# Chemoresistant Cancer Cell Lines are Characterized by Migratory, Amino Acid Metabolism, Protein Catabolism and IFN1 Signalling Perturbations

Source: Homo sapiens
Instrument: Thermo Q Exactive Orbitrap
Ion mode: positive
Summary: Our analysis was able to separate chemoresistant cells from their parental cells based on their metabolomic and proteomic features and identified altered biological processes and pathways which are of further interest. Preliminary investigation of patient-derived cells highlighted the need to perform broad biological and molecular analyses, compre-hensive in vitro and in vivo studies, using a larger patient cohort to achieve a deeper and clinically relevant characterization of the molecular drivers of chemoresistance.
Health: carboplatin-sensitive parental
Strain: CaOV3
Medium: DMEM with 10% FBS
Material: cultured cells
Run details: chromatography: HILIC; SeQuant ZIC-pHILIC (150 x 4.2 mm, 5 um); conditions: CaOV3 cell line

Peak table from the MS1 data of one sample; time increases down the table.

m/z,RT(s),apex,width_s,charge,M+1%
171.113,838,1.6e6,25,-,-
207.073,838,1.4e6,12,-,-
340.112,839,3.2e6,17,-,-
622.963,839,2.0e6,8,-,-
128.962,839,1.9e6,25,-,-
168.077,839,1.7e6,25,-,-
842.800,840,1.8e6,10,-,-
194.118,840,1.4e6,10,-,-
146.987,840,1.2e6,7,-,-
415.776,840,1.1e6,22,-,-
1030.773,841,3.0e6,5,-,-
200.113,841,1.1e6,8,-,-
333.015,841,1.0e6,8,-,-
351.752,842,5.5e6,28,-,-
308.218,842,1.9e6,31,-,-
183.086,843,4.0e6,11,-,-
258.065,843,3.1e6,7,-,-
174.087,843,2.4e6,16,-,-
362.241,843,2.3e6,23,-,-
132.965,843,1.3e6,18,-,-
204.087,843,1.1e6,6,-,-
85.027,843,1.0e6,13,-,-
588.214,843,6.3e6,9,1,20
206.056,843,4.1e6,13,-,-
130.967,843,2.7e6,17,-,-
228.179,843,2.7e6,25,-,-
416.156,843,1.9e6,10,-,-
192.888,843,1.6e6,24,-,-
402.144,843,1.4e6,9,-,-
320.218,843,1.4e6,14,-,-
168.954,843,1.2e6,15,-,-
124.087,843,1.2e6,15,-,-
128.943,844,1.9e6,17,-,-
214.091,844,1.5e6,16,-,-
186.076,844,1.4e6,7,-,-
605.041,845,4.7e6,15,-,-
309.070,845,1.9e6,6,-,-
940.965,845,1.7e6,15,-,-
86.097,845,1.5e6,8,-,-
549.869,845,1.3e6,25,-,-
789.819,845,1.3e6,15,-,-
128.968,845,1.2e6,13,-,-
158.166,845,1.2e6,48,-,-
300.119,845,1.0e6,12,-,-
103.956,846,6.3e6,34,-,-
309.159,846,3.3e6,12,-,-
437.076,846,2.7e6,14,-,-
309.177,846,2.2e6,11,-,-
744.916,846,1.7e6,14,-,-
385.150,846,1.5e6,18,-,-
308.987,846,1.4e6,12,-,-
396.218,846,9.8e5,15,-,-
146.081,846,9.4e5,12,-,-
856.987,847,3.6e6,14,-,-
85.029,847,1.7e6,11,-,-
1024.947,847,1.3e6,10,-,-
683.195,847,1.3e6,8,-,-
797.896,847,1.2e6,9,-,-
172.061,847,1.0e6,10,-,-
170.058,848,7.0e6,12,-,-
130.050,848,5.9e6,13,-,-
459.058,848,5.1e6,15,-,-
773.004,848,4.8e6,15,1,27
180.087,848,4.6e6,16,-,-
129.957,848,3.7e6,47,-,-
229.118,848,2.9e6,15,-,-
711.002,848,2.5e6,15,-,-
565.021,848,2.1e6,15,-,-
878.967,848,1.9e6,14,-,-
236.073,848,1.7e6,16,-,-
497.067,848,1.3e6,9,-,-
104.071,848,1.1e6,13,-,-
603.030,848,1.0e6,13,-,-
203.043,848,9.6e5,5,-,-
355.098,848,9.3e5,11,-,-
252.108,849,6.5e6,12,-,-
542.199,849,3.3e6,10,-,-
627.022,849,3.0e6,15,1,22
481.039,849,2.5e6,15,-,-
639.233,849,2.1e6,8,-,-
962.947,849,2.1e6,11,-,-
192.040,849,1.8e6,11,-,-
786.906,849,1.8e6,13,-,-
414.140,849,1.8e6,13,-,-
162.076,849,1.5e6,15,-,-
611.868,849,1.3e6,22,-,-
283.123,849,9.9e5,32,-,-
1192.912,849,9.4e5,8,-,-
689.022,850,5.3e6,15,1,23
273.108,850,4.4e6,13,-,-
261.145,850,1.8e6,12,-,-
702.924,850,1.8e6,13,-,-
581.049,850,1.7e6,16,-,-
349.118,850,1.6e6,13,-,-
287.121,850,1.5e6,13,-,-
121.966,850,1.5e6,27,-,-
828.898,850,1.3e6,12,-,-
166.086,850,1.1e6,13,-,-
386.146,851,5.9e6,15,-,-
354.096,851,4.3e6,14,-,-
